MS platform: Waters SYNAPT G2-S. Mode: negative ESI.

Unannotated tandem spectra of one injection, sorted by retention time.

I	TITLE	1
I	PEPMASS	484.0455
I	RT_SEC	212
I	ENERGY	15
78.9599/13
107.0351/16
132.0312/13
133.0508/17
134.0473/100
148.0469/12
160.0621/26
161.0459/16
162.9827/20
228.0484/22
228.8865/23
233.0261/13
246.0312/20
259.0167/23
259.9409/13
289.9016/14
290.0099/16
296.0197/21
328.0970/35
346.0537/20
368.0339/26
370.9539/12
422.0469/30
424.0382/13
433.9546/13
466.0335/16
468.0372/15
484.0464/91

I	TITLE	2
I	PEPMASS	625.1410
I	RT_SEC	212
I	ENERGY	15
126.0006/3
137.9047/3
156.0121/11
158.0279/3
172.0881/4
191.9373/3
202.0071/5
217.1117/19
219.9501/11
221.9656/6
267.9996/4
270.0112/3
279.0298/6
281.1063/4
282.0093/3
298.0082/5
313.0171/26
314.0202/3
315.0163/15
325.0178/4
342.0073/3
343.0280/100
344.0291/12
345.0263/48
346.0272/6
595.1309/4
625.1358/14
625.1489/9

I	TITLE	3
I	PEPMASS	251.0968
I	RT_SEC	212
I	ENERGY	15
92.0240/23
96.9713/59
128.0797/39
130.0342/63
137.0811/100
147.0738/18
175.8805/50
190.9603/21
191.0820/21
217.1133/22
232.8272/21

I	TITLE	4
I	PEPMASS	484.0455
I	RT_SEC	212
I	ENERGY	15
113.0246/10
125.0173/13
132.0339/11
134.0474/100
138.9824/9
154.0652/9
162.0789/33
170.8940/8
203.0817/28
210.9994/10
225.0612/8
257.0668/10
259.0149/15
261.0435/21
271.0667/11
294.0725/9
328.0309/13
330.8730/8
331.0938/8
343.8387/18
368.0376/23
376.1156/12
378.9921/11
389.9873/9
423.0482/9
423.0575/16
466.0293/19
484.0444/98

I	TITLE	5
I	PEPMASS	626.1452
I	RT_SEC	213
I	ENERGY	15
94.9141/7
112.0871/4
122.0745/4
156.0117/9
158.0258/5
202.0049/4
217.1085/14
218.1124/4
219.9507/6
221.9472/14
224.9858/5
225.9240/4
251.0966/6
272.0516/4
278.0215/4
281.1055/4
308.0247/5
309.0188/3
313.0171/7
314.0098/4
315.0149/9
343.0286/68
344.0308/20
345.0273/100
346.0226/10
347.0172/4
564.6317/4
626.1463/9

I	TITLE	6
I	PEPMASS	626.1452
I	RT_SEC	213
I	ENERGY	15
101.0374/6
156.0133/5
158.0275/4
159.0302/4
178.9331/4
189.9365/5
215.9593/4
217.1093/14
218.1126/4
219.9487/11
221.9488/6
244.1152/4
251.0923/5
266.0350/6
298.0054/5
300.0216/5
307.0255/6
311.0388/12
313.0192/14
315.0141/9
315.0194/4
343.0273/72
343.8230/4
344.0305/15
345.0256/100
346.0315/9
356.9774/5
626.1425/13

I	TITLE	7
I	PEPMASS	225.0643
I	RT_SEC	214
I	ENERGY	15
98.8648/23
118.9375/66
122.9732/52
130.0643/100
157.0778/31
210.9518/34
225.0611/56

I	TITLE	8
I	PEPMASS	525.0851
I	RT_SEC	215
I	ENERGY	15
59.8959/8
78.9585/21
93.0468/8
100.0422/7
130.0650/8
142.0326/15
150.0535/14
174.9568/8
187.0153/8
210.0351/6
259.0853/8
287.0397/17
317.0359/6
323.1000/7
331.0193/6
331.0749/6
347.9016/6
356.0753/9
357.0894/27
361.9987/8
381.0547/8
421.2186/8
423.3803/7
431.0820/10
462.9407/8
463.0866/8
463.2625/9
525.0861/100

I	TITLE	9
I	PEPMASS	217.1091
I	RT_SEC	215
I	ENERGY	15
80.0508/76
133.9929/100
177.0314/67

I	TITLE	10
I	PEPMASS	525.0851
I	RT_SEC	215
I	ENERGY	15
114.0788/12
116.9288/11
124.1657/10
138.9980/11
145.9319/10
150.0538/33
160.9638/11
172.9839/9
174.9027/11
174.9561/11
183.8219/9
190.0238/9
222.1204/11
225.0617/11
230.0083/10
251.9754/12
252.1341/12
253.9640/24
262.0502/9
264.0881/13
305.1810/10
357.0880/34
391.1408/11
395.9702/27
445.2371/12
450.1240/14
510.2900/11
525.0869/100

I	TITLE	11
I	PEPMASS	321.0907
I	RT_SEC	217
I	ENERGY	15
86.0089/35
110.9999/29
112.0078/29
113.0188/25
113.0261/38
124.0103/100
125.0155/37
126.0052/71
130.9612/64
141.0660/30
153.9569/64
174.9573/26
186.9344/21
186.9414/40
196.9039/21
229.0096/33
276.8199/38
277.0080/89
280.1217/53

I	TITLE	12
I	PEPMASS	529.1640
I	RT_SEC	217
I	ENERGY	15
84.0093/35
112.0397/26
150.0565/70
150.9174/21
150.9765/23
156.0334/100
170.0293/49
183.0048/33
200.0217/24
203.0817/21
243.0379/21
257.0073/26
259.0197/41
267.1842/37
278.0530/49
285.8254/26
308.0771/35
309.0806/32
310.0850/30
325.0286/23
333.0388/25
384.0091/32
394.0647/26
416.9935/37
425.1508/24
442.3654/31
446.8881/30
468.1776/31

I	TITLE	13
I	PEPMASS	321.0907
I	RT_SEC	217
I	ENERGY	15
86.9763/17
96.9967/11
112.0112/25
124.0100/100
134.0226/20
161.0737/24
168.0009/25
177.0923/21
185.9323/21
213.0089/26
224.8764/13
226.0146/26
229.0056/18
252.9564/14
255.2289/38
260.9537/18
277.0058/29
277.0194/44

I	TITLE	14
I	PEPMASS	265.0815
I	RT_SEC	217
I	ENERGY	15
66.9873/39
116.9418/23
123.8642/29
134.0238/26
135.0250/15
135.0314/100
135.0558/18
146.0464/27
151.0224/25
151.0284/94
154.8920/44
168.1886/35
169.8923/40
173.8610/28
175.9147/35
177.1024/18
179.8334/40
198.0432/22
202.0081/23
202.9009/18
209.1503/40
220.8178/26
225.2200/34
244.9792/23
249.9973/53
265.0853/75

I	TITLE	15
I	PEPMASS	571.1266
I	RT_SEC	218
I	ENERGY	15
78.9590/5
113.0256/5
134.0465/100
134.9833/4
152.9385/5
186.1264/5
192.9905/9
225.0689/4
226.9951/4
251.9928/5
279.0068/5
282.9585/4
297.1907/7
306.0487/3
328.0393/12
349.0341/3
355.9781/4
364.0576/4
370.8856/3
375.9637/5
381.1444/5
381.3641/6
426.0658/10
429.9605/4
437.0823/5
455.9913/4
486.8515/6
571.1266/59

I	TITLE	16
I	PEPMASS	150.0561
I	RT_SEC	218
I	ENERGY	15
104.4879/100

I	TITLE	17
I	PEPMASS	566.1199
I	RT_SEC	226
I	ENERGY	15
86.0223/31
124.0081/42
130.9650/30
143.0445/35
155.0791/32
175.0177/49
179.0460/74
198.0618/32
203.9780/24
226.0812/43
228.0992/32
235.2696/27
254.0798/71
272.0878/26
288.0620/33
297.1581/31
299.0670/54
304.0580/100
306.0744/95
307.0820/56
317.8522/30
327.9818/35
338.0526/23
382.8991/23
424.6825/23
499.0142/24
522.0643/36
566.1186/68

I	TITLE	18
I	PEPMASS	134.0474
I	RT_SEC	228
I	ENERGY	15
51.0768/23
69.0340/26
74.0612/27
99.1299/22
107.9595/25
131.0259/100
134.0454/68

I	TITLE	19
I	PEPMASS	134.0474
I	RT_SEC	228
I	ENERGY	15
93.0294/95
134.0472/100

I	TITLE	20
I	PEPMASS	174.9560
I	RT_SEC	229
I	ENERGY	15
94.7054/82
106.0416/100
146.9625/79

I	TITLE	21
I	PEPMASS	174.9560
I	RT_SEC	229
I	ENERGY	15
103.6227/57
140.9438/100
159.8937/42

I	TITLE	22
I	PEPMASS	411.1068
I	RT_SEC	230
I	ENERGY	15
53.9628/8
61.9169/3
72.0117/5
74.1064/4
107.0355/4
107.0443/4
114.0578/7
122.9559/4
128.0327/3
134.0474/100
135.0327/3
135.0497/10
138.9258/3
158.1864/4
175.0517/3
184.8578/3
206.9913/3
226.8993/3
227.0650/6
248.0310/6
257.9405/7
286.1246/3
297.9489/7
303.0269/5
313.0410/3
321.7516/4
367.1577/3
394.1779/6

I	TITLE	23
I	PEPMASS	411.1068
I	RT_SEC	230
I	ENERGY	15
87.0609/5
100.0407/8
100.9550/8
101.9391/3
107.0356/3
107.0395/5
121.1565/3
128.0381/7
129.0588/3
134.0479/100
135.0512/3
148.9553/3
163.0096/5
188.9873/3
196.1449/4
203.9742/3
207.8560/3
217.0177/3
220.0668/5
234.0242/3
238.8822/5
285.1064/7
342.9622/3
359.1863/3
367.0048/3
378.0090/5
378.0844/3
411.1100/14

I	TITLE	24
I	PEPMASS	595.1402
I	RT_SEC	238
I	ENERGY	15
107.0343/8
130.0593/10
134.0475/41
135.0502/9
171.9553/9
186.9270/7
221.8262/14
225.0644/14
241.8442/7
242.8442/14
254.9122/18
272.9055/7
276.9083/13
281.0414/7
282.1008/10
324.8687/19
346.0504/23
364.6971/8
370.0748/8
403.9130/18
458.7614/9
472.2646/7
482.9840/7
484.0877/9
542.4728/10
567.6732/16
575.8489/9
595.1364/100

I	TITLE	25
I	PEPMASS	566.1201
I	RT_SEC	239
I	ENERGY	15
99.0584/48
100.0070/41
109.9711/29
127.0508/29
135.0552/24
153.0666/31
157.0098/36
160.0097/87
179.0398/26
179.0539/34
197.0552/27
220.0051/30
248.9544/35
254.0759/54
272.0871/100
281.0251/25
304.0610/68
304.8409/24
306.0774/58
313.9637/39
376.8793/27
381.1861/29
385.7444/31
405.9842/30
408.8159/24
418.2460/31
439.2097/24
566.1121/34

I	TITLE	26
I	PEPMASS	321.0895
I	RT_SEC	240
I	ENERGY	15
88.9982/10
92.9171/41
109.0280/15
111.0184/11
111.9254/23
112.0134/13
112.8712/13
117.9586/11
124.0086/100
124.0124/31
125.0177/12
130.9668/10
134.8267/21
138.8577/11
140.0048/40
144.0573/18
159.0846/11
167.9998/25
177.1038/26
180.0533/21
209.1203/11
217.1020/11
221.0950/13
222.8610/12
247.0918/16
303.2589/12
304.8511/10
311.9319/15

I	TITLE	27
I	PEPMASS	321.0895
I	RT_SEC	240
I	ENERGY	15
69.0060/16
72.9945/33
91.0315/33
112.0086/100
116.0497/30
119.0493/18
124.0099/89
124.9297/29
134.0443/46
140.0048/48
142.9649/25
156.0470/16
168.8624/69
169.0049/68
174.9576/15
184.9529/36
186.0084/18
186.9391/46
192.9858/21
220.9411/34
259.0139/19
262.0542/23

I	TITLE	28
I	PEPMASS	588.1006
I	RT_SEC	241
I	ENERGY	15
100.0028/12
134.0232/8
150.0171/22
168.0508/12
169.0613/12
175.0498/9
193.0585/14
236.0630/33
237.0716/10
238.0790/9
249.0510/10
265.0410/12
275.0453/8
292.1643/8
303.0229/9
310.0438/9
312.6697/21
326.0422/100
328.0561/77
334.1421/14
360.0361/18
400.1698/14
406.8698/9
451.2860/16
453.9072/12
538.0188/9
546.7104/14
588.1027/94

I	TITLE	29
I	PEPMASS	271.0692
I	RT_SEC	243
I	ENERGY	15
74.0235/40
74.0273/22
111.0044/36
116.0461/39
125.9299/24
128.0499/22
130.0677/66
138.9747/27
142.0673/78
159.0958/39
165.9780/22
169.9872/24
203.0843/100
204.0769/76
204.0838/22
225.0674/87
226.0180/40
241.9966/25
255.0514/22

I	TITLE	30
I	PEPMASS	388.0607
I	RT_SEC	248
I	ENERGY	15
125.0349/42
134.0443/13
143.0460/23
150.0155/48
150.9154/21
162.2055/27
166.9079/12
170.8880/42
181.0580/65
186.9394/21
193.0179/17
193.0603/22
195.0762/16
212.0838/21
214.1565/13
219.0340/16
223.0704/26
232.0686/62
241.0670/27
250.0801/100
255.0938/16
257.0686/21
277.1291/25
294.0596/36
294.0696/50
295.0763/18
305.7883/13
388.0557/20

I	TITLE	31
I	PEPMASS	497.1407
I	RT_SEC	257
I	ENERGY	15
116.0495/25
117.9142/6
134.0481/5
142.0673/8
144.9411/5
149.9533/6
158.0378/7
173.0480/5
181.0462/4
203.0826/100
204.0807/9
204.0860/5
225.0632/78
226.0609/4
226.0684/8
227.0680/9
254.0683/7
271.0702/44
272.0711/5
292.9784/10
293.0493/6
294.9748/11
364.6714/5
410.1307/6
429.1533/56
430.1512/5
430.1629/9
451.1441/4

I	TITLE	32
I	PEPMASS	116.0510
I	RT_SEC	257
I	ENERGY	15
116.0522/100

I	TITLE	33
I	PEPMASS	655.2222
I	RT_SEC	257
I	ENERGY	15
116.0498/8
142.0647/3
158.0636/7
172.1081/3
203.0840/33
204.0833/3
225.0633/100
226.0663/27
230.8486/3
253.1336/3
280.9930/4
344.0317/7
345.8375/3
355.1111/3
408.0259/3
429.1529/48
430.1529/13
431.2809/7
447.1602/3
451.1345/54
452.1163/5
452.1379/25
454.0844/3
510.0134/3
611.2333/4
613.3633/6
655.2198/3
655.2310/4

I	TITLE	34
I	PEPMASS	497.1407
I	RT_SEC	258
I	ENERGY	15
73.0421/7
116.0483/11
119.9323/7
121.9287/4
130.0656/9
134.0466/5
159.0884/4
161.9051/7
164.9349/3
176.8739/4
203.0823/87
204.0841/10
225.0639/100
225.9389/5
226.0692/24
227.0708/4
268.8785/5
271.0673/19
271.3402/5
272.0696/4
348.8063/3
351.0090/5
429.1506/18
429.2874/4
430.1578/4
431.1592/4
451.1312/13
452.1339/4

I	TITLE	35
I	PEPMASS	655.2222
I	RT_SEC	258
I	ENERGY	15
116.0520/4
117.0528/4
130.0643/4
158.0783/7
161.0491/6
203.0823/39
204.0862/15
225.0640/100
226.0687/20
236.0665/9
306.0793/7
363.9920/4
386.9585/5
386.9782/4
406.9182/4
429.1516/35
430.1466/7
430.1571/27
431.1617/6
451.1339/33
452.1298/8
471.1812/4
559.2249/4
564.1601/7
608.2357/4
610.1192/5
618.2288/4
655.2288/9

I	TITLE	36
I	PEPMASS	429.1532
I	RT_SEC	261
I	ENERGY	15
116.0415/23
129.0563/12
129.9582/18
130.0657/61
130.9654/23
142.0694/15
150.0206/44
154.0815/29
157.0126/17
157.0273/11
160.9224/10
161.8748/11
176.0480/17
178.9315/31
180.0679/11
191.9544/11
203.0813/100
204.0846/47
216.9205/14
225.0636/69
226.0573/26
235.8775/26
284.7989/27
292.9322/10
318.1130/14
387.1775/17
429.1498/42
429.1578/30

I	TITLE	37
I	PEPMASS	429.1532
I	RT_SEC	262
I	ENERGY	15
89.0239/24
116.0498/53
142.0657/40
157.1220/30
160.0943/16
160.9192/19
186.0545/28
203.0816/87
204.0854/38
225.0647/57
225.8234/15
226.0695/100
230.0587/59
230.8337/31
243.1113/41
277.8917/18
279.0914/28
297.1416/39
344.8027/26
346.1164/55
363.1124/19
364.9748/37
413.8270/30

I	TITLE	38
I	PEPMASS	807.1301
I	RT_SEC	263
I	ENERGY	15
78.9599/6
134.0485/6
200.9359/7
210.9998/2
222.9159/5
232.0692/3
240.9268/13
294.9398/2
312.9511/10
346.0512/8
429.9897/5
448.0014/35
449.0050/11
450.0058/5
490.0119/100
491.0152/34
491.9150/3
492.0179/3
497.6875/2
506.6583/2
550.0209/4
550.0345/13
551.0329/6
552.1870/3
564.0415/3
716.2748/4
717.9645/3
807.1271/12

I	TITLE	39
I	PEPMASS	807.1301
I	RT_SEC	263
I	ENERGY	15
134.0475/6
198.9133/3
210.9998/4
235.8780/2
240.9294/11
312.9482/12
313.9478/3
346.0494/5
346.0575/3
347.0594/2
358.9792/2
429.9920/4
442.2275/4
448.0016/32
449.0056/5
469.0343/3
490.0118/100
491.0139/26
492.0140/3
528.0437/2
550.0287/8
551.0298/2
564.0461/4
624.8521/2
663.9901/2
768.9830/3
807.1277/11
807.1387/5

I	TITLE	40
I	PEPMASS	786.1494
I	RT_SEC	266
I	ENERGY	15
78.9588/33
96.9698/55
162.9805/13
180.9896/67
255.0878/14
256.0886/8
258.1232/7
346.0537/100
347.0544/39
410.0150/31
437.0870/74
438.0867/73
439.0952/20
440.0887/10
440.1059/9
446.3541/8
476.5013/7
480.8065/8
509.0079/26
511.2633/17
518.0551/19
543.0631/8
567.0795/15
656.1071/15
705.6255/14
721.9648/11
784.1459/14
786.1535/89

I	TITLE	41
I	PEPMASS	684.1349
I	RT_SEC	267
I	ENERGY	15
78.9585/4
128.0350/2
172.9985/8
181.0282/4
193.0606/2
207.0388/2
236.0645/13
248.0298/23
248.0652/2
275.1057/3
276.0594/2
294.0696/5
309.0953/3
326.0408/14
327.0431/2
328.0422/2
345.0798/5
357.0874/5
379.0668/7
390.0668/3
406.0136/2
411.0404/32
412.0431/3
413.0394/6
437.8734/2
603.2427/2
666.1231/6
684.1356/100

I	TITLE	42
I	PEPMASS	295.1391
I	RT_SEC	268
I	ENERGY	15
83.0496/26
108.0395/10
111.0452/11
112.0135/10
112.0462/37
127.9658/19
129.0561/100
135.0303/19
135.0578/8
151.0356/13
164.0366/26
183.1526/15
189.0945/25
203.0913/19
216.8701/8
230.0424/13
270.0478/10
280.0922/11
295.1390/68

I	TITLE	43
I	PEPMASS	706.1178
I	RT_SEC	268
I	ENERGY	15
78.9595/6
96.9698/2
167.0451/2
181.0256/1
192.0749/2
193.0585/2
209.0888/2
225.0312/3
236.0632/12
248.0275/2
276.0585/3
294.0720/3
326.0415/12
327.0435/2
339.0743/1
357.0890/54
357.7531/1
358.0916/2
359.0808/2
371.0556/2
389.0596/20
411.0428/5
426.8494/2
457.2905/2
532.0243/1
636.8185/1
664.3392/2
706.1185/100

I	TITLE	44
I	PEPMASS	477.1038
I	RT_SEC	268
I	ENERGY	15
100.0417/13
121.0411/10
125.0340/12
129.0985/9
134.0244/8
150.0174/21
163.0496/15
169.0629/7
177.0648/12
181.0571/27
182.0276/31
182.0330/16
206.0921/7
208.0750/8
219.0399/10
221.0531/48
221.0630/9
222.0454/9
222.0523/6
222.0602/9
250.0796/33
263.9228/6
294.0696/100
295.0656/8
295.0725/22
314.1110/7
316.8431/7
477.1005/14

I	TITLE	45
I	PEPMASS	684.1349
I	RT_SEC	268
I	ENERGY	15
78.9590/5
167.0429/3
169.0620/1
172.9983/6
181.0262/2
193.0589/2
225.0316/2
230.0192/1
236.0645/6
237.0683/1
248.0300/17
276.0602/2
294.0701/3
309.0965/2
326.0412/13
327.0417/1
345.0823/4
346.0846/2
357.0870/8
358.0887/1
379.0681/3
389.0604/2
411.0409/25
412.0442/4
413.0406/4
564.1761/1
666.1244/4
684.1360/100

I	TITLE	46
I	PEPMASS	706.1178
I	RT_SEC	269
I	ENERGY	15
78.9599/7
146.0829/1
150.0170/1
167.0446/2
172.9985/2
193.0585/2
219.0370/2
236.0634/8
248.0322/3
248.0660/1
268.7919/2
280.0604/2
294.0674/1
294.0743/1
308.0300/2
326.0420/9
327.0454/2
339.0751/3
357.0881/56
358.0899/7
359.0804/1
359.0961/2
389.0574/17
390.0628/3
391.0626/2
411.0426/2
639.3613/2
706.1171/100

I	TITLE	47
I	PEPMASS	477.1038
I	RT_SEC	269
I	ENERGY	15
78.9594/5
125.0366/6
140.0176/7
143.0454/6
150.0160/12
152.0328/5
166.0499/7
175.0489/7
181.0229/6
181.0583/8
182.0279/69
183.0641/4
184.0244/5
219.0432/6
221.0501/8
221.0551/23
222.0585/7
223.0650/8
250.0770/13
250.0831/10
252.0791/7
276.0580/9
294.0699/100
295.0722/10
296.0750/7
402.0666/6
449.1335/7
477.1038/17

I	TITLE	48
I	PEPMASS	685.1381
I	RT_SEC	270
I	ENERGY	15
78.9590/6
128.0357/4
167.0430/13
172.9983/15
181.0260/6
193.0593/8
225.0301/4
236.0646/19
237.0673/5
248.0293/43
248.0670/4
249.0331/4
275.1053/5
276.0594/3
294.0702/5
309.0947/4
326.0417/27
327.0472/7
328.0424/4
345.0810/11
357.0869/25
379.0725/8
411.0414/63
412.0396/8
413.0393/13
666.1208/5
667.1289/5
685.1378/100

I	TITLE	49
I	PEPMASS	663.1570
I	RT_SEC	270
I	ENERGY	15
78.9589/8
96.9694/3
128.0349/6
146.0824/5
210.0883/3
254.0777/5
275.1065/20
276.1095/3
277.1223/5
280.0586/4
286.0502/3
309.0941/23
310.0965/5
311.0898/3
355.0728/7
357.0881/44
358.0915/9
359.0842/2
389.0599/69
390.0630/16
391.0564/11
533.1092/5
564.1777/11
565.1796/4
644.1426/6
645.1468/5
646.1403/3
663.1566/100

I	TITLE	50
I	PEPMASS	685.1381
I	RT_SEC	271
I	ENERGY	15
78.9591/14
146.0827/4
167.0431/7
172.9984/14
193.0587/5
230.0191/5
236.0651/20
237.0685/5
248.0304/49
275.1051/5
294.0681/5
309.0942/4
323.1004/4
326.0417/47
327.0405/7
345.0824/12
357.0881/31
358.0876/6
379.0707/10
393.0315/5
411.0406/72
412.0428/12
413.0397/13
555.0938/4
564.1699/4
666.1229/7
667.1279/4
685.1392/100

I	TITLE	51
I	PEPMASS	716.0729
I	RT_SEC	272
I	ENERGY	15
256.9623/3
256.9694/9
261.9199/8
263.9161/6
278.9263/4
280.9442/15
281.0100/3
315.9852/3
326.0067/5
357.0896/8
358.9866/5
361.3109/4
378.9814/18
379.9792/3
391.0563/3
392.9909/3
405.9751/6
408.9890/11
409.9962/7
411.0067/24
411.9933/4
442.9791/11
444.9731/8
569.1556/3
684.6252/5
698.0655/8
706.1237/5
716.0722/100
